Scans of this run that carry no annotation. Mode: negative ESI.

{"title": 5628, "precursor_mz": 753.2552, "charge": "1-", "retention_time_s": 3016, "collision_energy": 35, "ms2": {"272.1324": 155,"392.3567": 118,"436.2538": 638,"480.2595": 1000,"580.3873": 71,"624.1606": 96,"707.1870": 252,"716.7773": 107,"717.4160": 74,"735.1449": 166}}

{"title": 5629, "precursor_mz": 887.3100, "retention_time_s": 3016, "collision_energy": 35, "ms2": {"570.4264": 159,"579.3814": 159,"613.2194": 475,"614.3707": 1000,"636.3576": 234,"637.4047": 317,"723.3288": 304,"758.3311": 154,"864.8986": 195,"868.7636": 235}}

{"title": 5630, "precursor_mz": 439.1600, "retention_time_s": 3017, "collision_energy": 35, "ms2": {"203.2505": 407,"336.9455": 1000,"361.1028": 348,"365.1171": 452,"377.2480": 405,"393.1687": 286,"395.2398": 699,"401.1072": 299,"420.9457": 662,"421.7091": 818}}

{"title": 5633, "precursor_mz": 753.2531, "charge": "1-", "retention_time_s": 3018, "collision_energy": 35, "ms2": {"254.0751": 119,"272.1265": 97,"436.1713": 290,"480.2117": 1000,"624.2266": 226,"664.1729": 96,"705.1589": 156,"709.4301": 267,"716.9684": 102,"735.4991": 334}}

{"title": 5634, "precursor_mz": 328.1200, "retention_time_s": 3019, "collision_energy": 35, "ms2": {"164.0427": 31,"176.0388": 28,"194.0203": 36,"270.9734": 22,"291.9978": 37,"296.2384": 40,"310.1941": 29,"313.2521": 1000}}

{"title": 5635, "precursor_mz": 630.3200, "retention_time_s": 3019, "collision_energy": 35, "ms2": {"410.2595": 184,"433.0444": 115,"449.3672": 113,"466.3257": 180,"499.0933": 411,"552.4141": 153,"570.2816": 1000,"584.3452": 179,"600.3338": 219,"612.9008": 120}}

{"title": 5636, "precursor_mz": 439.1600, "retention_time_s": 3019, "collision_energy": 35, "ms2": {"125.0342": 193,"203.2171": 332,"282.9740": 258,"337.2587": 148,"353.1458": 184,"367.9624": 287,"376.4284": 321,"401.2006": 224,"403.1604": 151,"421.0107": 1000}}

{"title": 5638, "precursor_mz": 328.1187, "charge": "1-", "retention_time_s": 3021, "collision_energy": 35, "ms2": {"150.9213": 27,"176.0124": 40,"292.0750": 24,"296.1331": 34,"313.1227": 1000}}

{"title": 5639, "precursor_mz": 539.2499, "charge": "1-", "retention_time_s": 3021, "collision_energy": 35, "ms2": {"333.2802": 75,"405.0248": 46,"447.3187": 112,"479.2529": 206,"492.7175": 127,"503.0316": 111,"509.2853": 1000,"510.3760": 257,"521.3111": 812,"522.3552": 183}}

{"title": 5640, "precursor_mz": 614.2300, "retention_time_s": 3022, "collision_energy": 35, "ms2": {"336.2142": 1000,"433.2737": 66,"509.4285": 116,"513.4002": 65,"526.3982": 49,"554.3015": 251,"592.4470": 57,"595.7689": 74,"597.2279": 101,"599.1523": 72}}

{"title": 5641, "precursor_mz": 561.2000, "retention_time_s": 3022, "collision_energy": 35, "ms2": {"408.0665": 259,"441.3001": 324,"471.1157": 322,"501.0023": 158,"508.4046": 1000,"509.5286": 566,"518.2347": 278,"525.3386": 271,"527.4820": 350,"542.9037": 222}}

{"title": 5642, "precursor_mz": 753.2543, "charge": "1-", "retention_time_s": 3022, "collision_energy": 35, "ms2": {"436.4203": 720,"480.2219": 795,"653.2106": 237,"685.0685": 218,"691.3528": 282,"693.4066": 174,"694.2865": 202,"709.3491": 1000,"716.9367": 341,"734.8580": 592}}

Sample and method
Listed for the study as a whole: food metagenome, blank sample
Acquired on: LTQ-FT (Thermo Fisher Scientific)
This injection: organism: food metagenome; food: Pork sausage Vienna
Title: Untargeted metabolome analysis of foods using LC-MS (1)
